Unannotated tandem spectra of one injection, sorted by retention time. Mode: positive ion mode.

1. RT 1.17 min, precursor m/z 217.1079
m/z | Abundance [%]
:-: | :-:
217.1070 | 100
165.0078 | 26
183.1027 | 23
192.9991 | 16
100.9944 | 12
113.0341 | 9
214.1440 | 9
157.0184 | 7
174.9874 | 7
174.9572 | 7

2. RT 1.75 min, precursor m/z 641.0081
m/z | Abundance [%]
:-: | :-:
602.0126 | 100
296.9997 | 77
485.9665 | 75
348.9905 | 67
206.9825 | 58
396.4517 | 52
269.0266 | 50
413.9842 | 50
446.4916 | 50
551.3983 | 50

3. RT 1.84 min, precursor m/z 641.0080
m/z | Abundance [%]
:-: | :-:
641.0059 | 100
602.0120 | 42
491.8565 | 35
567.2592 | 35
183.9574 | 31
508.9652 | 29
535.1580 | 29
637.9674 | 29
454.8962 | 27
470.9005 | 27

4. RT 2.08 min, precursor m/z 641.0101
m/z | Abundance [%]
:-: | :-:
528.4772 | 100
217.0768 | 85
359.9246 | 85
514.9951 | 82
342.9579 | 77
293.1696 | 74
354.4259 | 74
244.9264 | 72
459.9605 | 72
518.3542 | 72

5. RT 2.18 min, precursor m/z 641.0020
m/z | Abundance [%]
:-: | :-:
641.0052 | 100
184.9882 | 41
393.0182 | 34
422.9622 | 32
487.5197 | 30
424.3657 | 29
602.0320 | 29
507.4133 | 28
622.0392 | 28
378.7394 | 27

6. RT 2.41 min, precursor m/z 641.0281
m/z | Abundance [%]
:-: | :-:
533.8647 | 100
528.2063 | 76
295.9803 | 74
416.9201 | 74
257.9592 | 71
476.9766 | 68
500.0370 | 68
602.0253 | 68
435.4517 | 66
456.0452 | 66

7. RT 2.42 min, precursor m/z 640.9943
m/z | Abundance [%]
:-: | :-:
641.0029 | 100
299.0000 | 42
330.8108 | 35
622.0275 | 33
266.9387 | 28
445.0003 | 28
352.9134 | 26
229.9675 | 24
344.0336 | 24
161.1137 | 23

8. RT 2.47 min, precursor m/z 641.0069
m/z | Abundance [%]
:-: | :-:
445.0139 | 100
641.0057 | 100
170.0241 | 94
302.9739 | 94
396.9835 | 94
409.0175 | 94
366.7469 | 91
329.1584 | 80
340.0356 | 77
263.9492 | 74

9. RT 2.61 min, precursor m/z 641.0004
m/z | Abundance [%]
:-: | :-:
640.9993 | 100
602.0322 | 73
298.0341 | 42
334.0893 | 38
321.9272 | 36
621.7845 | 35
291.9373 | 33
339.1515 | 33
254.9864 | 28
247.9474 | 26

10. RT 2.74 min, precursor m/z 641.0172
m/z | Abundance [%]
:-: | :-:
602.0231 | 100
309.9516 | 72
435.4154 | 72
616.3501 | 72
271.9318 | 70
343.9117 | 68
274.9447 | 62
419.7579 | 62
421.1801 | 62
434.9632 | 53

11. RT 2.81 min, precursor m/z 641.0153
m/z | Abundance [%]
:-: | :-:
602.0291 | 100
641.0094 | 61
289.0094 | 52
419.0134 | 49
462.1960 | 48
569.0115 | 42
450.9130 | 40
115.0330 | 39
294.0024 | 37
451.9930 | 37

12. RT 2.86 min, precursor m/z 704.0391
m/z | Abundance [%]
:-: | :-:
644.0095 | 100
645.0012 | 15
644.0733 | 11
597.0954 | 8
489.9336 | 7
597.0028 | 7
310.1666 | 6
547.8494 | 6
325.0385 | 6
593.0095 | 6

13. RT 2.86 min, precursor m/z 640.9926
m/z | Abundance [%]
:-: | :-:
622.0288 | 100
369.9910 | 95
549.5115 | 95
398.3589 | 89
417.0792 | 87
602.0304 | 87
509.3003 | 82
579.0002 | 82
205.0363 | 79
324.9237 | 76

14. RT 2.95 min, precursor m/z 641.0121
m/z | Abundance [%]
:-: | :-:
641.0083 | 100
456.0027 | 52
615.9724 | 48
366.9810 | 46
412.9353 | 45
418.9777 | 45
435.2339 | 44
348.9432 | 41
324.9633 | 39
419.9885 | 39

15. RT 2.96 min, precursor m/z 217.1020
m/z | Abundance [%]
:-: | :-:
217.1039 | 100
174.9876 | 13
146.9951 | 12
183.0537 | 10
211.0193 | 8
170.0312 | 8
200.1244 | 8
100.9912 | 8
160.0383 | 6
154.0339 | 6

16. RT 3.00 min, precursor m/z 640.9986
m/z | Abundance [%]
:-: | :-:
640.9998 | 100
622.0242 | 61
332.9471 | 50
598.9872 | 49
496.5670 | 47
459.9813 | 46
637.9609 | 43
186.9284 | 39
639.3275 | 39
537.9812 | 37

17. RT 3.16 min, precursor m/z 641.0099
m/z | Abundance [%]
:-: | :-:
622.0205 | 100
427.9959 | 79
543.1271 | 67
471.0807 | 64
602.0195 | 64
221.0715 | 62
202.0569 | 54
489.3345 | 54
633.5623 | 54
453.8529 | 52

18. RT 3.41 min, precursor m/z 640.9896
m/z | Abundance [%]
:-: | :-:
404.9536 | 100
602.0471 | 95
465.9633 | 88
623.0557 | 78
583.9998 | 76
272.7040 | 73
268.9948 | 71
540.0223 | 71
479.2609 | 63
435.9779 | 61

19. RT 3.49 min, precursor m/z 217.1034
m/z | Abundance [%]
:-: | :-:
217.1066 | 100
165.0063 | 11
79.0565 | 10
172.1312 | 9
193.0002 | 9
135.0904 | 9
133.9277 | 9
183.1074 | 8
167.0877 | 8
172.9907 | 7

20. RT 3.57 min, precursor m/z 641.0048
m/z | Abundance [%]
:-: | :-:
641.0068 | 100
496.9928 | 70
557.0599 | 44
327.0976 | 42
603.0275 | 40
602.0118 | 36
500.5693 | 33
236.9661 | 32
370.9988 | 31
99.0426 | 30

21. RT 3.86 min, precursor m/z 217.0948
m/z | Abundance [%]
:-: | :-:
211.0036 | 100
86.0615 | 79
146.9980 | 72
134.0580 | 67
209.0321 | 64
128.9840 | 62
145.0506 | 62
159.0030 | 59
193.9933 | 59
193.0046 | 54

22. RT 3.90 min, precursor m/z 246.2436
m/z | Abundance [%]
:-: | :-:
246.2442 | 100
181.0416 | 8
241.0591 | 7
186.0068 | 7
229.2385 | 6
155.0027 | 6
106.0892 | 5
107.0534 | 5
177.0006 | 5
160.1075 | 4

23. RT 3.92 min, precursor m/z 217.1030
m/z | Abundance [%]
:-: | :-:
217.1040 | 100
195.0582 | 15
155.0840 | 10
194.0204 | 9
163.1079 | 9
207.0083 | 8
130.9999 | 8
118.0343 | 7
170.9645 | 7
195.0116 | 6

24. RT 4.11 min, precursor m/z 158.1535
m/z | Abundance [%]
:-: | :-:
158.1519 | 100
97.0678 | 13
147.0197 | 12
133.0213 | 11
148.0793 | 10
141.0322 | 9
142.9689 | 9
117.0227 | 8
137.0128 | 8
152.9960 | 7

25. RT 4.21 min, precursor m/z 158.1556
m/z | Abundance [%]
:-: | :-:
158.1538 | 100
93.0211 | 11
153.0007 | 9
90.9769 | 7
74.9332 | 5
117.9616 | 5
128.9514 | 5
131.0930 | 5

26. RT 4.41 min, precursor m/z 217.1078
m/z | Abundance [%]
:-: | :-:
217.1042 | 100
193.0053 | 11
162.9545 | 9
151.9485 | 9
167.0121 | 9
182.0767 | 8
149.0102 | 8
95.0499 | 7
176.9249 | 6
134.0220 | 6

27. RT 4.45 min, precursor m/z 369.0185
m/z | Abundance [%]
:-: | :-:
348.0041 | 100
143.0942 | 71
366.9922 | 67
345.9376 | 65
359.6936 | 65
358.0102 | 63
230.9254 | 59
348.9981 | 55
247.9236 | 53
250.9370 | 53

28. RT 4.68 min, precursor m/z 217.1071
m/z | Abundance [%]
:-: | :-:
130.9977 | 100
193.0030 | 87
181.0560 | 78
114.0963 | 76
159.0639 | 69
192.0164 | 69
211.0196 | 69
83.0219 | 62
194.9936 | 60
81.0714 | 56

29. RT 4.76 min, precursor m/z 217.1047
m/z | Abundance [%]
:-: | :-:
217.1019 | 100
177.0034 | 11
84.0641 | 10
183.0176 | 9
128.9824 | 7
174.9814 | 6
193.0007 | 6
143.9897 | 6
167.0182 | 6
171.0723 | 5

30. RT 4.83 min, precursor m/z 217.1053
m/z | Abundance [%]
:-: | :-:
217.1043 | 100
193.0015 | 11
163.0088 | 7
199.1104 | 7
193.9902 | 6
121.0221 | 6
151.1156 | 5
211.0199 | 5
154.9734 | 5
146.9050 | 5

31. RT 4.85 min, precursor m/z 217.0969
m/z | Abundance [%]
:-: | :-:
111.0821 | 100
193.0021 | 93
165.0096 | 74
194.0406 | 69
203.0838 | 60
174.9880 | 48

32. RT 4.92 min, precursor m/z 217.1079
m/z | Abundance [%]
:-: | :-:
217.1049 | 100
167.0233 | 13
185.1069 | 12
83.0838 | 9
158.0538 | 9
183.1074 | 7
85.0574 | 7
183.0243 | 7
188.9950 | 7
209.0282 | 7

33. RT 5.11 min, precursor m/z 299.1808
m/z | Abundance [%]
:-: | :-:
169.9644 | 100
283.1793 | 97
258.0126 | 91
138.9993 | 85
99.0469 | 74
220.9663 | 74
257.0662 | 74
259.0270 | 74
79.0523 | 65
216.9659 | 65

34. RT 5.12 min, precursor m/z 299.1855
m/z | Abundance [%]
:-: | :-:
299.1845 | 100
253.1757 | 11
118.9136 | 9
253.0839 | 7
276.0349 | 6
283.0988 | 6
261.0720 | 5
124.0021 | 5
219.1958 | 4
220.9812 | 4

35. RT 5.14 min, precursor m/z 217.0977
m/z | Abundance [%]
:-: | :-:
149.0135 | 100
197.0494 | 93
197.9593 | 90
193.0010 | 79
176.9794 | 69
200.1076 | 66
211.0040 | 66
97.9747 | 62
128.9924 | 62
174.9908 | 55

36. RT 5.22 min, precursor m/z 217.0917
m/z | Abundance [%]
:-: | :-:
193.0053 | 100
185.0883 | 74
85.1004 | 58
149.0123 | 50
87.0451 | 42
174.1012 | 38
207.0426 | 38

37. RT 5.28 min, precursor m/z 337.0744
m/z | Abundance [%]
:-: | :-:
337.0794 | 100
197.0540 | 11
309.1228 | 11
295.2659 | 10
249.0403 | 9
233.0318 | 7
242.9415 | 7
207.0000 | 7
263.0077 | 7
259.1516 | 6

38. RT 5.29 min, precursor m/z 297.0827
m/z | Abundance [%]
:-: | :-:
281.0523 | 100
192.0126 | 67
200.0911 | 62
265.0167 | 58
157.0112 | 56
268.9846 | 56
179.1083 | 55
201.0404 | 51
227.0444 | 51
263.0611 | 49

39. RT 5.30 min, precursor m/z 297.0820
m/z | Abundance [%]
:-: | :-:
281.0529 | 100
283.0242 | 89
266.9986 | 77
235.1924 | 46
248.9877 | 46
110.9765 | 43
253.1977 | 42
278.0898 | 40
229.9543 | 38
247.0765 | 38

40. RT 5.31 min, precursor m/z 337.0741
m/z | Abundance [%]
:-: | :-:
337.0753 | 100
275.1262 | 8
290.9431 | 8
316.1053 | 7
151.0970 | 7
267.1703 | 7
264.9738 | 7
192.9704 | 6
193.0701 | 6
300.0601 | 6

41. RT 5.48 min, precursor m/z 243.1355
m/z | Abundance [%]
:-: | :-:
243.1347 | 100
235.7863 | 12
183.0755 | 11
233.0916 | 11
195.0751 | 10
232.0543 | 9
241.1102 | 9
204.0172 | 9
95.0485 | 8
149.0064 | 8

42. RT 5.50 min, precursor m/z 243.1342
m/z | Abundance [%]
:-: | :-:
243.1346 | 100
225.1754 | 11
171.0870 | 9
184.0825 | 9
209.1490 | 8
145.0160 | 8
149.0112 | 8
218.1247 | 7
195.0685 | 7
165.9815 | 5

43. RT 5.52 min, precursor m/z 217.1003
m/z | Abundance [%]
:-: | :-:
84.9614 | 100
114.9827 | 90
174.9917 | 71
136.0887 | 62
166.1029 | 62
213.0157 | 62
209.0293 | 55
139.0712 | 48
149.0114 | 45
195.0174 | 45

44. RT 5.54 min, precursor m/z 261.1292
m/z | Abundance [%]
:-: | :-:
261.1293 | 100
189.0908 | 17
252.1244 | 13
194.0270 | 9
241.0406 | 9
246.9253 | 9
117.0058 | 8
136.9320 | 8
246.0737 | 8
170.9659 | 7

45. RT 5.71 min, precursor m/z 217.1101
m/z | Abundance [%]
:-: | :-:
166.9990 | 100
98.9758 | 71
174.9497 | 61
140.9942 | 53
180.1056 | 53
202.0299 | 53
177.0923 | 51
187.0269 | 43
128.9888 | 41
193.0139 | 41

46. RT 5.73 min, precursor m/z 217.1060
m/z | Abundance [%]
:-: | :-:
217.1054 | 100
135.0092 | 8
176.0504 | 8
135.9280 | 7
111.0788 | 7
156.0026 | 7
97.9929 | 6
133.9252 | 6
146.0159 | 5
159.1523 | 5

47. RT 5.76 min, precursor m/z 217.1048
m/z | Abundance [%]
:-: | :-:
217.1047 | 100
111.0792 | 10
200.2048 | 9
173.1326 | 9
174.9892 | 8
198.1166 | 8
161.0680 | 8
128.9822 | 6
195.0192 | 6
193.0089 | 6

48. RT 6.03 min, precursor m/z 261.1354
m/z | Abundance [%]
:-: | :-:
167.0479 | 100
209.0364 | 95
220.0190 | 90
85.0677 | 80
211.0975 | 75
196.0323 | 73
257.9810 | 65
121.1017 | 63
227.1302 | 58
155.9769 | 55

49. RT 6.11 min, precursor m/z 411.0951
m/z | Abundance [%]
:-: | :-:
411.0923 | 100
290.9665 | 3
189.0055 | 2
294.0131 | 2
248.0086 | 2
281.0307 | 2
162.0927 | 2
368.0596 | 2
140.0094 | 2
245.1409 | 2

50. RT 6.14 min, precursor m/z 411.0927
m/z | Abundance [%]
:-: | :-:
411.0965 | 100
294.9980 | 8
209.0365 | 8
225.0634 | 8
301.1339 | 7
294.9002 | 7
369.2092 | 6
393.2125 | 6
226.0315 | 6
267.2534 | 6

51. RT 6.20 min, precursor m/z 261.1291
m/z | Abundance [%]
:-: | :-:
261.1322 | 100
244.0156 | 9
192.9733 | 7
174.9934 | 6
214.9703 | 6
235.0328 | 6
149.0493 | 5
218.8732 | 5
134.9828 | 5
255.0409 | 5

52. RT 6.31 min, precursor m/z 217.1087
m/z | Abundance [%]
:-: | :-:
217.1059 | 100
203.0997 | 20
100.9896 | 11
174.9917 | 7
194.0825 | 6
210.9988 | 6
128.9901 | 5
114.9802 | 5
146.9951 | 5
173.1062 | 5

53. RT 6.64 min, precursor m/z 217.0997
m/z | Abundance [%]
:-: | :-:
195.0352 | 100
191.1135 | 73
117.0016 | 71
177.0312 | 71
99.0828 | 67
110.9774 | 62
174.9558 | 62
177.0103 | 62
192.9849 | 49

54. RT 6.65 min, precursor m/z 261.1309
m/z | Abundance [%]
:-: | :-:
261.1314 | 100
210.1277 | 12
237.0040 | 6
242.1268 | 5
131.0032 | 5
247.0142 | 5
259.1041 | 5
175.1329 | 5
176.9901 | 4
209.0315 | 4

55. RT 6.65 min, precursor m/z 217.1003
m/z | Abundance [%]
:-: | :-:
217.1036 | 100
169.9475 | 12
159.0128 | 9
133.9192 | 7
146.9949 | 7
84.0808 | 6
174.9504 | 6

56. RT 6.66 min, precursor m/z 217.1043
m/z | Abundance [%]
:-: | :-:
217.1029 | 100
135.9303 | 9
133.9266 | 8
192.9966 | 5

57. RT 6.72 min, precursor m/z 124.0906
m/z | Abundance [%]
:-: | :-:
99.9454 | 100

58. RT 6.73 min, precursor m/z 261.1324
m/z | Abundance [%]
:-: | :-:
261.1315 | 100
227.0108 | 8
80.9488 | 7
143.9966 | 6
150.9813 | 5
202.0703 | 5
259.0769 | 5
191.0412 | 5
113.9501 | 4
220.0495 | 4

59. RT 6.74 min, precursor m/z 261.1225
m/z | Abundance [%]
:-: | :-:
191.0233 | 100
196.0528 | 88
238.1114 | 81
238.9545 | 59
175.0275 | 50
187.9238 | 50

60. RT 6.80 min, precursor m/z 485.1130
m/z | Abundance [%]
:-: | :-:
485.1128 | 100
299.0784 | 2
301.0573 | 2
357.0740 | 2
210.0281 | 2
327.9556 | 1
251.0314 | 1
226.0655 | 1
283.0342 | 1
483.3774 | 1

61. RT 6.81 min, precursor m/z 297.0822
m/z | Abundance [%]
:-: | :-:
265.0161 | 100
281.0463 | 77
147.0434 | 61
287.0747 | 55
295.2265 | 52
125.0600 | 50
251.0389 | 50
289.9377 | 48
283.0317 | 45
190.0567 | 43

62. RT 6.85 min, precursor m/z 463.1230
m/z | Abundance [%]
:-: | :-:
223.0639 | 100
299.0651 | 88
225.0465 | 60
297.0822 | 50
371.1063 | 45
355.0647 | 34
300.0632 | 30
298.0813 | 25
226.0445 | 25
283.0287 | 24

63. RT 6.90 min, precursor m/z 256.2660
m/z | Abundance [%]
:-: | :-:
256.2624 | 100
254.1649 | 10
99.9899 | 7
115.0528 | 6
80.9491 | 5
233.1074 | 5
108.0802 | 5
239.1333 | 5
173.0267 | 4
238.1101 | 4

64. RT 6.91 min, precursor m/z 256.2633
m/z | Abundance [%]
:-: | :-:
256.2649 | 100
244.0947 | 10
109.1013 | 8
155.9988 | 8
173.0485 | 8
239.1738 | 7
161.9464 | 7
210.9819 | 7
221.2217 | 6
239.1052 | 6

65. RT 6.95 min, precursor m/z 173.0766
m/z | Abundance [%]
:-: | :-:
173.0777 | 100
149.9742 | 10
151.9407 | 9
131.0000 | 7
127.0525 | 6
131.9276 | 6

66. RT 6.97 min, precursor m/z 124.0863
m/z | Abundance [%]
:-: | :-:
124.0884 | 100
105.0733 | 4
83.0603 | 4

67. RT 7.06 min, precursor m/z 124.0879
m/z | Abundance [%]
:-: | :-:
124.0862 | 100
99.9474 | 4

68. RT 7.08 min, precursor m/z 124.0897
m/z | Abundance [%]
:-: | :-:
113.0365 | 100
108.0598 | 73

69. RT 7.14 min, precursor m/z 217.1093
m/z | Abundance [%]
:-: | :-:
143.0044 | 100
153.9348 | 91
187.1507 | 85
84.9687 | 64
211.0046 | 55
142.0950 | 49

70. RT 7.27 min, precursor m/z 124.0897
m/z | Abundance [%]
:-: | :-:
124.0866 | 100
97.0665 | 6
116.9731 | 5

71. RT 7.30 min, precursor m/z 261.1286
m/z | Abundance [%]
:-: | :-:
261.1325 | 100
245.0487 | 9
245.1602 | 5

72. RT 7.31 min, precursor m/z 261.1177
m/z | Abundance [%]
:-: | :-:
100.9777 | 100
203.0687 | 81
140.0061 | 63
186.0072 | 63

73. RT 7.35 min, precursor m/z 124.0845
m/z | Abundance [%]
:-: | :-:
124.0862 | 100
83.0595 | 5

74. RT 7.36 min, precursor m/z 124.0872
m/z | Abundance [%]
:-: | :-:
124.0859 | 100
107.0586 | 5

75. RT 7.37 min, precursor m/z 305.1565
m/z | Abundance [%]
:-: | :-:
264.9965 | 100
270.1234 | 100
303.1140 | 93
263.9946 | 77
284.7845 | 70
295.0122 | 67
303.3122 | 67

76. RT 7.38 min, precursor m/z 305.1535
m/z | Abundance [%]
:-: | :-:
80.9384 | 100
111.0707 | 86
132.9903 | 86
169.9446 | 86
213.1290 | 82
166.9564 | 79
146.9367 | 68
145.0974 | 64
303.1404 | 61
303.1636 | 61

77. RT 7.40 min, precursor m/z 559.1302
m/z | Abundance [%]
:-: | :-:
559.1312 | 100
373.1036 | 8
225.0433 | 8
227.0423 | 4
293.1581 | 4
355.0738 | 4
529.2698 | 4
285.0172 | 4
371.0988 | 3
374.1133 | 3

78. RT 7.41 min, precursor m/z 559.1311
m/z | Abundance [%]
:-: | :-:
559.1323 | 100
373.1023 | 8
223.0620 | 3
301.0645 | 3
227.0467 | 2
371.1007 | 2
374.1035 | 2
357.0748 | 2
225.0463 | 2
372.1061 | 2

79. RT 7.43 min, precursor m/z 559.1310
m/z | Abundance [%]
:-: | :-:
559.1309 | 100
373.0997 | 4
357.0669 | 3
225.0632 | 2
372.1069 | 2
301.0564 | 2
223.0613 | 2
374.0992 | 2
371.0968 | 2
299.0751 | 2

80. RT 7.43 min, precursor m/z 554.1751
m/z | Abundance [%]
:-: | :-:
371.1017 | 100
355.0694 | 65
225.0412 | 64
223.0631 | 59
299.0641 | 40
372.1002 | 37
373.0942 | 37
224.0646 | 35
285.0134 | 34
300.0602 | 25

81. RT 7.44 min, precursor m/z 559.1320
m/z | Abundance [%]
:-: | :-:
559.1315 | 100
223.0650 | 6
373.0927 | 5
374.0988 | 3
211.0109 | 2
225.0568 | 2
224.0631 | 2
229.0343 | 1
371.0991 | 1
357.0633 | 1

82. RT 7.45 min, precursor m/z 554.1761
m/z | Abundance [%]
:-: | :-:
371.1003 | 100
299.0620 | 99
223.0623 | 78
225.0469 | 59
355.0729 | 51
373.0970 | 43
372.1001 | 43
285.0117 | 40
224.0641 | 23
227.0384 | 20

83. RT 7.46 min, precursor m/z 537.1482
m/z | Abundance [%]
:-: | :-:
371.1003 | 100
355.0693 | 97
225.0421 | 66
356.0715 | 56
223.0660 | 52
285.0106 | 52
372.1038 | 46
297.0853 | 28
299.0611 | 23
224.0648 | 17

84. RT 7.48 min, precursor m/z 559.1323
m/z | Abundance [%]
:-: | :-:
559.1301 | 100
149.0437 | 4
299.0596 | 3
226.0357 | 3
372.1000 | 3
373.1212 | 3
268.9989 | 2
264.2694 | 2
357.0522 | 2
373.0906 | 2

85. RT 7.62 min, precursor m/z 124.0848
m/z | Abundance [%]
:-: | :-:
124.0869 | 100
84.0481 | 3
113.9605 | 2
84.9516 | 2

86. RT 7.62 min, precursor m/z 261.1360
m/z | Abundance [%]
:-: | :-:
227.2090 | 100
226.9034 | 73
135.0051 | 67
245.0993 | 63
259.1281 | 63

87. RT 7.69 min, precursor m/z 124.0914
m/z | Abundance [%]
:-: | :-:
124.0887 | 100
116.9734 | 5

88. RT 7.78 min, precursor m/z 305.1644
m/z | Abundance [%]
:-: | :-:
151.0163 | 100
173.0826 | 91
264.9967 | 81
216.9988 | 75
303.1419 | 59
185.0284 | 56
210.8162 | 56
246.0761 | 50

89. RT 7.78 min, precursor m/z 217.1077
m/z | Abundance [%]
:-: | :-:
217.1046 | 100
146.0963 | 2
133.9306 | 2
173.1126 | 2

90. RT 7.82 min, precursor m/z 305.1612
m/z | Abundance [%]
:-: | :-:
299.8881 | 100
185.0507 | 92
199.1632 | 92
80.9446 | 85
167.9896 | 85
289.2438 | 85
280.8079 | 77
226.1281 | 73
257.1507 | 73
303.1770 | 73

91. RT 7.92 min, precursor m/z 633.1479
m/z | Abundance [%]
:-: | :-:
633.1559 | 100
373.0994 | 25
133.0279 | 9
631.3936 | 9
465.8329 | 8
371.0999 | 8
537.3694 | 8
223.0710 | 7
489.8222 | 7
629.5142 | 7

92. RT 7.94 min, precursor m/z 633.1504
m/z | Abundance [%]
:-: | :-:
633.1502 | 100
373.1028 | 7
371.1038 | 6
357.0794 | 4
285.0127 | 4
372.1009 | 4
447.1187 | 3
299.0626 | 3
301.0562 | 3
359.0329 | 3

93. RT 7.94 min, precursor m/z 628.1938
m/z | Abundance [%]
:-: | :-:
371.0974 | 100
355.0714 | 74
299.0614 | 67
225.0413 | 63
285.0136 | 47
372.1015 | 39
223.0619 | 30
359.0283 | 27
373.0971 | 26
445.1190 | 22

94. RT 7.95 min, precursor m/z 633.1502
m/z | Abundance [%]
:-: | :-:
633.1501 | 100
373.0993 | 7
223.0626 | 5
371.1029 | 5
224.0636 | 3
447.1142 | 3
372.1014 | 3
355.0709 | 2
374.1079 | 2
375.0910 | 2

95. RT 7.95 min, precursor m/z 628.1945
m/z | Abundance [%]
:-: | :-:
371.0995 | 100
355.0709 | 65
223.0639 | 56
299.0653 | 38
225.0422 | 37
300.0615 | 34
285.0099 | 24
281.0496 | 23
372.1017 | 22
356.0689 | 22

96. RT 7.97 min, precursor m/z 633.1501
m/z | Abundance [%]
:-: | :-:
633.1498 | 100
373.1002 | 10
223.0673 | 6
371.1010 | 5
301.0579 | 3
357.0670 | 3
225.0605 | 2
226.0460 | 2
445.1130 | 2
447.1180 | 2

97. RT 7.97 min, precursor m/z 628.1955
m/z | Abundance [%]
:-: | :-:
371.1005 | 100
355.0695 | 72
223.0630 | 64
285.0105 | 62
299.0614 | 53
225.0443 | 41
373.1052 | 28
356.0696 | 27
372.1020 | 27
286.0145 | 23

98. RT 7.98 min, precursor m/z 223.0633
m/z | Abundance [%]
:-: | :-:
223.0629 | 100
156.9841 | 32
160.9577 | 31
82.9474 | 28
80.9482 | 25
128.9488 | 24
147.0308 | 24
200.9753 | 22
208.0349 | 22
132.9519 | 21

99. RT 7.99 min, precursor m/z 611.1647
m/z | Abundance [%]
:-: | :-:
371.1009 | 100
355.0697 | 64
285.0103 | 54
356.0687 | 38
445.1252 | 31
225.0431 | 30
299.0601 | 25
359.0314 | 25
223.0674 | 20
266.9970 | 19

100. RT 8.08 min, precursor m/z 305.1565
m/z | Abundance [%]
:-: | :-:
305.1595 | 100
281.9011 | 8
91.0548 | 7
105.0734 | 5
192.1033 | 5
237.2183 | 5
135.0041 | 4

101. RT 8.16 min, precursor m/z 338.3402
m/z | Abundance [%]
:-: | :-:
338.3450 | 100
97.1021 | 19
276.8689 | 9
321.3116 | 8
111.1156 | 8
100.0776 | 8
156.1423 | 7
203.1429 | 6
125.0946 | 6
303.3135 | 6

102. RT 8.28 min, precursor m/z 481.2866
m/z | Abundance [%]
:-: | :-:
481.2870 | 100
478.3489 | 10
203.0565 | 8
155.2012 | 7
197.0258 | 7
226.1195 | 7
162.9080 | 7
388.7645 | 7
217.0438 | 6
343.0011 | 6

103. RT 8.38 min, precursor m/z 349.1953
m/z | Abundance [%]
:-: | :-:
149.1294 | 100
347.1242 | 97
111.0083 | 71
293.1355 | 68
315.1913 | 65
259.1630 | 62
188.9547 | 59
170.9619 | 47
280.9159 | 47
306.0231 | 47

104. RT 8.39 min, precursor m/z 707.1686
m/z | Abundance [%]
:-: | :-:
707.1702 | 100
225.0476 | 11
357.0834 | 7
704.8654 | 6
300.0611 | 6
227.0480 | 6
301.0654 | 6
356.0762 | 6
281.0365 | 5
213.7794 | 5

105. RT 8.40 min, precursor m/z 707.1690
m/z | Abundance [%]
:-: | :-:
707.1694 | 100
371.1024 | 6
361.0305 | 5
359.0276 | 5
373.0934 | 4
445.1233 | 4
223.0684 | 3
301.0554 | 3
300.0669 | 3
446.1263 | 3

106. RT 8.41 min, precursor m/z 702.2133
m/z | Abundance [%]
:-: | :-:
299.0615 | 100
371.0980 | 94
355.0712 | 92
285.0078 | 52
223.0645 | 50
356.0762 | 41
445.1173 | 41
372.1016 | 39
429.0931 | 38
281.0504 | 36

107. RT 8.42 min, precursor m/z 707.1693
m/z | Abundance [%]
:-: | :-:
707.1680 | 100
447.1220 | 4
371.0994 | 4
224.0675 | 3
355.0706 | 3
431.0838 | 3
695.2264 | 3
223.0694 | 2
357.0783 | 2
281.0556 | 2

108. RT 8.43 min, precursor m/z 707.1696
m/z | Abundance [%]
:-: | :-:
707.1716 | 100
447.1241 | 6
224.0680 | 5
297.0833 | 5
429.0915 | 4
373.1031 | 3
223.0636 | 3
299.0766 | 3
361.0286 | 3
371.1066 | 3

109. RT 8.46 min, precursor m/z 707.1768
m/z | Abundance [%]
:-: | :-:
707.1703 | 100
373.1008 | 8
431.1035 | 7
429.1166 | 7
225.0413 | 6
359.0345 | 5
705.0345 | 5
360.0319 | 4
430.0937 | 4
431.0464 | 4

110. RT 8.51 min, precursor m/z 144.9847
m/z | Abundance [%]
:-: | :-:
121.9655 | 100
144.9816 | 37
131.9619 | 15
123.9644 | 6
85.0465 | 6
116.0918 | 6
121.9395 | 5

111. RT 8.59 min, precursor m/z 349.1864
m/z | Abundance [%]
:-: | :-:
349.1844 | 100
347.1712 | 10
288.2233 | 5
163.1149 | 5
277.9584 | 4
190.8974 | 4

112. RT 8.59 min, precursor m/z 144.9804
m/z | Abundance [%]
:-: | :-:
121.9662 | 100
144.9828 | 21
131.9605 | 15
117.9590 | 6
131.9341 | 4
114.9532 | 4

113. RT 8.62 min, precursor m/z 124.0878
m/z | Abundance [%]
:-: | :-:
124.0870 | 100
83.0609 | 2
102.9558 | 1

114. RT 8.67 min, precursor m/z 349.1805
m/z | Abundance [%]
:-: | :-:
349.1841 | 100
347.1332 | 7
113.0626 | 6
200.9639 | 5
330.1999 | 4
222.9708 | 4
315.1790 | 4
293.1682 | 4

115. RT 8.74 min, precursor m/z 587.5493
m/z | Abundance [%]
:-: | :-:
587.5515 | 100
586.0479 | 13
248.8597 | 8
585.4402 | 7
585.7511 | 6
435.2868 | 6
171.0626 | 6
215.1495 | 5
402.7261 | 5
558.0062 | 5

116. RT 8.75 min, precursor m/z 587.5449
m/z | Abundance [%]
:-: | :-:
587.5508 | 100
558.0242 | 18
412.0073 | 8
585.4598 | 8
299.2599 | 7
419.1709 | 7
277.1021 | 7
451.2606 | 6
162.1085 | 6
197.0643 | 6

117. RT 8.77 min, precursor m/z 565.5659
m/z | Abundance [%]
:-: | :-:
565.5706 | 100
282.2790 | 97
310.3119 | 59
309.3281 | 22
283.2826 | 13
299.3000 | 12
281.2995 | 11
327.3347 | 11
311.3216 | 10
282.3131 | 6

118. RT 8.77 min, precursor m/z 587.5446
m/z | Abundance [%]
:-: | :-:
587.5494 | 100
558.0046 | 11
135.0450 | 9
151.0361 | 7
328.1915 | 7
475.1542 | 7
532.2545 | 7
331.9730 | 6
290.0223 | 5
391.2726 | 5

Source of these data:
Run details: a blank or control run
